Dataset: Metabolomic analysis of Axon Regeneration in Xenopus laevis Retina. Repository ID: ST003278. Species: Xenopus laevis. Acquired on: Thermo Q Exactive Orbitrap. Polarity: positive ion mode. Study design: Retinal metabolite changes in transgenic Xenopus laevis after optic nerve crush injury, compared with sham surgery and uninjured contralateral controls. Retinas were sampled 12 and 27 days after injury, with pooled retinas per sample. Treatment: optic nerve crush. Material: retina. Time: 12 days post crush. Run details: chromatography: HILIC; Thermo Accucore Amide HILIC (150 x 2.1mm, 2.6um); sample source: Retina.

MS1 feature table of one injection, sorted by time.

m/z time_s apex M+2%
602.236 821 1.2e5 -
474.291 821 1.2e5 -
347.183 821 1.2e5 -
320.294 821 1.2e5 -
408.245 821 1.1e5 -
541.262 821 1.1e5 -
195.123 821 1.1e5 -
233.078 821 1.1e5 -
172.169 821 1.1e5 -
389.250 821 1.1e5 -
630.268 821 1.1e5 -
245.136 821 1.1e5 -
222.170 821 1.1e5 -
134.096 821 1.1e5 -
368.425 821 1.1e5 -
507.329 821 1.0e5 -
157.170 821 1.0e5 -
174.185 821 1.0e5 -
611.355 821 1.0e5 -
444.331 821 9.8e4 -
233.201 821 9.8e4 -
389.177 821 9.8e4 -
183.162 821 9.7e4 -
184.112 821 9.6e4 -
340.321 821 9.5e4 -
339.129 821 9.5e4 -
713.444 821 9.4e4 -
407.050 821 9.3e4 -
250.201 821 9.2e4 -
374.341 821 9.2e4 -
167.154 826 1.5e6 20
87.092 826 1.5e6 -
261.130 826 1.4e6 -
371.092 826 1.3e6 13
95.061 826 1.3e6 -
349.183 826 1.2e6 -
597.339 826 1.1e6 -
296.294 826 1.1e6 -
346.310 826 1.0e6 -
576.409 826 9.5e5 -
337.146 826 9.2e5 -
641.365 826 9.1e5 -
493.313 826 9.1e5 -
620.436 826 9.0e5 -
553.313 826 8.6e5 -
116.107 826 8.6e5 -
393.209 826 8.3e5 -
537.339 826 8.3e5 -
387.086 826 8.0e5 -
685.391 826 7.9e5 -
532.383 826 7.7e5 -
153.138 826 7.5e5 -
103.095 826 7.1e5 -
581.365 826 7.1e5 -
268.211 826 6.9e5 -
160.133 826 6.9e5 -
350.166 826 6.7e5 -
150.128 826 6.5e5 -
251.185 826 6.5e5 -
625.391 826 6.5e5 -
365.157 826 6.3e5 -
664.462 826 6.1e5 -
312.289 826 6.0e5 -
729.417 826 5.8e5 -
409.183 826 5.8e5 -
479.095 826 5.6e5 -
495.090 826 5.5e5 -
405.053 826 5.5e5 43
437.235 826 5.5e5 -
669.417 826 5.4e5 -
330.315 826 5.3e5 -
432.280 826 5.2e5 -
342.336 826 5.2e5 -
318.279 826 5.1e5 -
81.045 826 4.9e5 -
100.112 826 4.8e5 -
115.123 826 4.7e5 -
278.067 826 4.7e5 -
271.151 826 4.7e5 -
321.130 826 4.6e5 -
453.209 826 4.6e5 -
488.357 826 4.4e5 -
121.016 826 4.4e5 -
318.292 826 4.2e5 57
155.154 826 4.2e5 -
497.235 826 4.2e5 -
202.180 826 4.2e5 -
302.284 826 4.2e5 -
188.164 826 4.0e5 -
708.488 826 4.0e5 -
509.287 826 3.9e5 -
449.287 826 3.8e5 -
136.112 826 3.8e5 -
348.325 826 3.7e5 64
280.299 826 3.7e5 -
481.261 826 3.6e5 -
254.284 826 3.6e5 -
389.250 826 3.6e5 -
773.444 826 3.5e5 -
123.079 826 3.4e5 -
193.181 826 3.3e5 -
174.149 826 3.2e5 -
259.151 826 3.2e5 -
228.268 826 3.2e5 -
752.514 826 3.1e5 -
341.265 826 3.1e5 -
158.154 826 3.1e5 -
329.193 826 3.1e5 -
101.108 826 3.1e5 -
371.240 826 2.9e5 -
233.201 826 2.9e5 -
476.306 826 2.9e5 -
314.305 826 2.9e5 -
97.076 826 2.8e5 -
511.085 826 2.8e5 -
108.058 826 2.8e5 -
713.444 826 2.8e5 -
212.149 826 2.7e5 -
611.355 826 2.5e5 -
272.294 826 2.5e5 -
567.328 826 2.5e5 -
122.096 826 2.4e5 -
551.354 826 2.4e5 -
108.081 826 2.4e5 -
634.451 826 2.3e5 -
347.182 826 2.3e5 -
339.129 826 2.3e5 -
164.143 826 2.3e5 -
106.065 826 2.3e5 -
374.341 826 2.2e5 -
339.120 826 2.2e5 -
507.328 826 2.2e5 -
328.320 826 2.2e5 -
75.094 826 2.2e5 -
516.388 826 2.2e5 -
546.399 826 2.2e5 -
94.066 826 2.1e5 -
242.284 826 2.1e5 -
172.169 826 2.1e5 -
294.939 826 2.1e5 -
340.320 826 2.1e5 -
293.045 826 2.1e5 -
368.352 826 2.1e5 -
373.219 826 2.0e5 -
590.425 826 2.0e5 -
541.261 826 1.9e5 -
368.424 826 1.9e5 -
184.112 826 1.9e5 -
158.117 826 1.8e5 -
270.315 826 1.8e5 -
326.377 826 1.8e5 -
441.176 826 1.8e5 -
81.988 826 1.8e5 -
655.380 826 1.7e5 -
560.415 826 1.7e5 -
520.332 826 1.7e5 -
90.092 826 1.7e5 -
71.074 826 1.7e5 -
631.300 826 1.7e5 -
355.281 826 1.7e5 -
525.287 826 1.7e5 -
242.925 826 1.7e5 -
457.132 826 1.6e5 -
126.128 826 1.6e5 -
465.261 826 1.6e5 -
362.926 826 1.6e5 -
457.276 826 1.6e5 -
425.286 826 1.6e5 -
231.120 826 1.6e5 -
796.540 826 1.6e5 -
183.149 826 1.6e5 -
597.131 826 1.5e5 -
699.407 826 1.5e5 -
148.993 826 1.5e5 -
487.360 826 1.5e5 -
151.131 826 1.4e5 -
817.470 826 1.4e5 -
130.123 826 1.4e5 -
178.122 826 1.4e5 -
208.133 826 1.4e5 -
153.129 826 1.4e5 -
571.120 826 1.4e5 -
355.114 826 1.4e5 -
143.118 826 1.4e5 -
388.393 826 1.4e5 -
757.470 826 1.3e5 -
527.274 826 1.3e5 -
291.216 826 1.3e5 -
162.128 826 1.3e5 -
176.143 826 1.3e5 -
214.216 826 1.3e5 -
347.167 826 1.3e5 -
141.102 826 1.3e5 -
122.073 826 1.3e5 -
268.263 826 1.2e5 -
502.373 826 1.2e5 -
266.196 826 1.2e5 -
202.143 826 1.2e5 -
172.133 826 1.2e5 -
91.055 826 1.2e5 -
239.148 826 1.2e5 -
85.077 826 1.2e5 -
303.141 826 1.2e5 -
110.055 826 1.2e5 -
366.292 826 1.2e5 -
309.226 826 1.2e5 -
639.406 826 1.2e5 -
604.441 826 1.2e5 -
550.628 826 1.2e5 -
385.292 826 1.2e5 -
587.273 826 1.2e5 -
242.247 826 1.2e5 -
333.151 826 1.2e5 -
226.012 826 1.2e5 -
473.344 826 1.1e5 -
257.136 826 1.1e5 -
405.260 826 1.1e5 -
463.302 826 1.1e5 -
138.068 826 1.1e5 -
556.440 826 1.1e5 -
376.357 826 1.1e5 -
356.315 826 1.1e5 -
570.456 826 1.0e5 -
316.320 826 1.0e5 -
543.247 826 1.0e5 -
595.380 826 9.8e4 -
358.346 826 9.6e4 -
585.287 826 9.6e4 -
285.328 826 9.4e4 -
295.078 826 9.4e4 -
443.333 826 9.3e4 -
200.201 826 9.2e4 -
186.149 826 9.1e4 -
203.175 827 1.3e6 -
125.107 827 1.1e6 -
130.159 827 1.1e6 -
196.206 827 9.9e5 -
118.123 827 9.6e5 -
215.125 827 9.5e5 -
111.092 827 9.3e5 -
240.180 827 9.2e5 -
308.243 827 8.2e5 -
139.123 827 7.7e5 -
182.190 827 7.3e5 -
344.227 827 7.1e5 -
127.123 827 6.5e5 -
336.274 827 6.3e5 -
119.118 827 6.1e5 -
342.101 827 5.6e5 -
300.201 827 5.5e5 -
193.133 827 5.5e5 -
557.178 827 5.2e5 -
388.253 827 4.9e5 -
354.284 827 4.8e5 -
141.138 827 4.5e5 -
326.253 827 4.3e5 -
114.128 827 4.2e5 -
602.236 827 4.0e5 -
226.951 827 3.9e5 -
173.078 827 3.9e5 -
328.232 827 3.9e5 -
630.267 827 3.5e5 -
270.279 827 3.4e5 -
250.201 827 3.4e5 -
474.291 827 2.9e5 -
255.156 827 2.9e5 -
380.213 827 2.8e5 -
116.144 827 2.8e5 -
289.141 827 2.8e5 -
118.086 827 2.7e5 -
322.135 827 2.7e5 -
205.191 827 2.7e5 -
391.193 827 2.6e5 -
222.170 827 2.4e5 -
372.258 827 2.4e5 -
460.275 827 2.4e5 -
195.122 827 2.2e5 -
408.244 827 2.2e5 -
327.250 827 2.1e5 -
245.136 827 2.0e5 -
315.177 827 2.0e5 -
129.139 827 2.0e5 -
364.341 827 1.9e5 -
174.185 827 1.8e5 -
472.363 827 1.8e5 -
301.075 827 1.8e5 -
157.170 827 1.8e5 -
183.162 827 1.7e5 -
278.232 827 1.6e5 -
389.177 827 1.6e5 -
294.227 827 1.6e5 -
322.295 827 1.6e5 -
444.331 827 1.6e5 -
144.138 827 1.6e5 -
366.197 827 1.5e5 -
403.193 827 1.5e5 -
186.185 827 1.5e5 -
294.279 827 1.5e5 -
120.081 827 1.4e5 -
378.197 827 1.4e5 -
290.166 827 1.4e5 -
233.078 827 1.4e5 -
551.252 827 1.4e5 -
336.310 827 1.4e5 -
254.196 827 1.4e5 -
117.102 827 1.3e5 -
338.166 827 1.3e5 -
169.133 827 1.3e5 -
417.208 827 1.2e5 -
421.047 827 1.1e5 -
140.068 827 1.1e5 -
678.478 827 1.1e5 -
416.284 827 1.1e5 -
210.170 827 1.1e5 -
408.367 827 1.1e5 -
428.336 827 1.0e5 -
705.133 827 1.0e5 -
158.964 827 9.9e4 -
394.352 827 9.9e4 -
310.273 827 9.9e4 -
228.232 827 9.8e4 -
229.141 827 9.8e4 -
128.143 827 9.6e4 -
382.192 827 9.6e4 -
380.176 827 9.4e4 -
264.195 827 9.3e4 -
368.177 827 9.1e4 -
217.104 833 1.0e6 -
173.078 833 3.3e5 -
136.112 833 2.7e5 -
118.086 833 2.4e5 -
145.985 833 1.6e5 -
122.097 833 1.3e5 -
300.326 835 1.2e6 -
155.144 835 1.1e6 -
279.084 835 1.1e6 10
313.198 835 1.1e6 -
360.362 835 1.1e6 -
305.157 835 1.1e6 -
203.175 835 1.0e6 -
125.107 835 9.8e5 -
261.131 835 9.7e5 -
337.146 835 8.0e5 -
215.125 835 7.6e5 -
118.123 835 7.1e5 -
167.154 835 7.1e5 -
371.092 835 6.9e5 -
349.183 835 6.7e5 -
641.366 835 5.5e5 -
597.339 835 5.5e5 -
95.061 835 5.4e5 -
296.294 835 5.2e5 -
493.313 835 5.2e5 -
387.087 835 5.0e5 17
346.310 835 4.8e5 -
87.092 835 4.7e5 -
119.118 835 4.6e5 -
553.313 835 4.6e5 -
150.128 835 4.4e5 -
153.139 835 4.4e5 -
160.133 835 4.3e5 -
127.123 835 4.3e5 -
116.107 835 4.2e5 -
537.339 835 4.1e5 -
342.101 835 4.0e5 -
393.209 835 4.0e5 -
342.336 835 4.0e5 -
365.157 835 3.9e5 -
251.185 835 3.8e5 -
350.166 835 3.8e5 -
581.365 835 3.6e5 -
409.183 835 3.6e5 -
330.315 835 3.5e5 -
495.090 835 3.5e5 -
271.151 835 3.4e5 -
318.279 835 3.4e5 -
193.133 835 3.3e5 -
255.156 835 3.3e5 -
685.392 835 3.2e5 -
312.289 835 3.1e5 -
100.112 835 3.1e5 -
141.139 835 3.0e5 -
270.279 835 3.0e5 -
405.053 835 3.0e5 -
479.095 835 3.0e5 -
81.045 835 3.0e5 -
625.392 835 2.9e5 -
453.209 835 2.8e5 -
318.292 835 2.8e5 -
437.235 835 2.8e5 -
321.131 835 2.7e5 -
226.951 835 2.7e5 -
302.284 835 2.6e5 -
155.154 835 2.5e5 -
280.300 835 2.4e5 -
669.418 835 2.3e5 -
449.287 835 2.3e5 -
341.266 835 2.3e5 -
259.151 835 2.2e5 -
322.135 835 2.2e5 -
